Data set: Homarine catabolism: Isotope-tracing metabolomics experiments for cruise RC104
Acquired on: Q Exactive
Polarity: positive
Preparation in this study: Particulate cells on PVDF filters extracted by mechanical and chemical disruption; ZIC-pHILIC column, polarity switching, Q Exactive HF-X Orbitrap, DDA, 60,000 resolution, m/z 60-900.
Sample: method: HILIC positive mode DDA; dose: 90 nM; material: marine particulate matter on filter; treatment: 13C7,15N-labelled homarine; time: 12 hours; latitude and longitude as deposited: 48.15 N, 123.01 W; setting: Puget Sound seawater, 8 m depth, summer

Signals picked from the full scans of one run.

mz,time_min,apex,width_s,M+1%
99.0445,11.28,1.7e4,18,-
200.9623,11.28,1.6e4,11,-
266.8843,11.28,1.5e4,7,-
310.8624,11.28,1.3e4,7,-
185.0310,11.28,1.1e4,16,-
312.8596,11.28,8.9e3,6,-
332.0754,11.28,7.9e3,15,-
80.9485,11.30,5.5e4,10,-
214.9427,11.30,3.7e4,12,-
127.0999,11.30,3.0e4,5,-
216.9398,11.30,2.9e4,5,-
173.9162,11.30,2.8e4,7,-
220.1180,11.30,2.5e4,19,-
82.9456,11.30,1.8e4,8,-
231.8748,11.30,1.6e4,7,-
233.8719,11.30,1.4e4,10,-
175.9132,11.30,1.4e4,11,-
145.1336,11.30,1.4e4,31,-
217.8943,11.30,8.9e3,5,-
170.1288,11.30,6.9e3,40,-
214.9746,11.32,4.5e4,5,-
175.0715,11.32,4.2e4,18,-
246.1104,11.32,2.8e4,22,-
230.0899,11.32,1.5e4,16,-
296.0210,11.32,1.2e4,8,-
96.9223,11.32,9.3e3,8,-
117.1138,11.34,4.4e4,26,-
155.0873,11.34,2.2e4,17,-
155.9501,11.34,2.0e4,6,-
269.1054,11.34,1.9e4,14,-
221.9218,11.34,1.6e4,10,-
193.1337,11.34,1.2e4,59,-
140.0819,11.34,1.0e4,89,-
181.0285,11.37,3.8e4,15,-
218.1388,11.37,2.7e4,19,-
73.0655,11.37,1.5e4,29,-
143.0190,11.37,1.2e4,20,-
133.0633,11.37,1.0e4,23,-
117.1389,11.37,9.6e3,88,-
140.0019,11.39,2.8e4,17,-
165.0510,11.39,2.8e4,15,-
180.9785,11.39,2.3e4,15,-
165.0010,11.39,1.5e4,18,-
219.0177,11.39,1.5e4,17,-
219.1341,11.39,1.4e4,17,-
242.1153,11.39,1.3e4,18,-
158.9966,11.39,1.3e4,17,-
190.1188,11.39,1.3e4,15,-
130.1341,11.39,1.1e4,28,-
114.0666,11.39,9.5e3,16,-
195.0489,11.39,9.3e3,25,-
282.0135,11.39,8.5e3,8,-
243.0326,11.39,7.9e3,15,-
202.9604,11.39,7.3e3,7,-
184.0456,11.41,2.9e4,15,-
198.0105,11.41,2.4e4,14,-
321.1062,11.41,2.3e4,14,-
200.0232,11.41,1.5e4,18,-
336.0497,11.41,1.3e4,15,-
259.0102,11.41,1.2e4,13,-
267.0115,11.41,1.1e4,18,-
204.0869,11.41,1.1e4,17,-
362.0838,11.41,1.1e4,18,-
259.1072,11.41,1.1e4,15,-
320.0721,11.41,1.0e4,15,-
336.0874,11.41,1.0e4,11,-
184.1809,11.41,9.1e3,70,-
302.0740,11.41,8.9e3,13,-
159.0078,11.41,7.7e3,14,-
270.1482,11.41,7.6e3,24,-
206.1025,11.44,4.9e4,24,-
133.0740,11.44,1.9e4,15,-
296.0571,11.44,1.7e4,11,-
230.0790,11.44,1.7e4,12,-
203.0402,11.44,1.1e4,18,-
153.0508,11.44,7.8e3,24,-
285.6462,11.44,7.7e3,15,-
268.2495,11.44,7.4e3,63,-
328.0548,11.44,6.6e3,13,-
158.1652,11.46,5.4e4,198,-
132.0657,11.46,3.2e4,25,-
184.0734,11.46,2.1e4,15,-
230.0959,11.46,1.8e4,15,-
193.0436,11.46,1.8e4,17,-
91.0527,11.46,1.3e4,21,-
192.0094,11.46,1.1e4,20,-
115.9644,11.46,1.0e4,58,-
344.0323,11.46,1.0e4,14,-
222.0051,11.46,9.8e3,11,-
125.0000,11.46,9.7e3,13,-
235.1041,11.46,9.7e3,16,-
160.0736,11.46,8.9e3,14,-
240.1424,11.46,7.6e3,50,-
141.1135,11.46,7.0e3,17,-
194.0777,11.48,4.5e4,18,13
210.0551,11.48,4.0e4,17,-
183.1605,11.48,2.2e4,79,-
162.9845,11.48,1.3e4,88,-
93.0656,11.48,1.2e4,14,-
128.1184,11.48,9.4e3,58,-
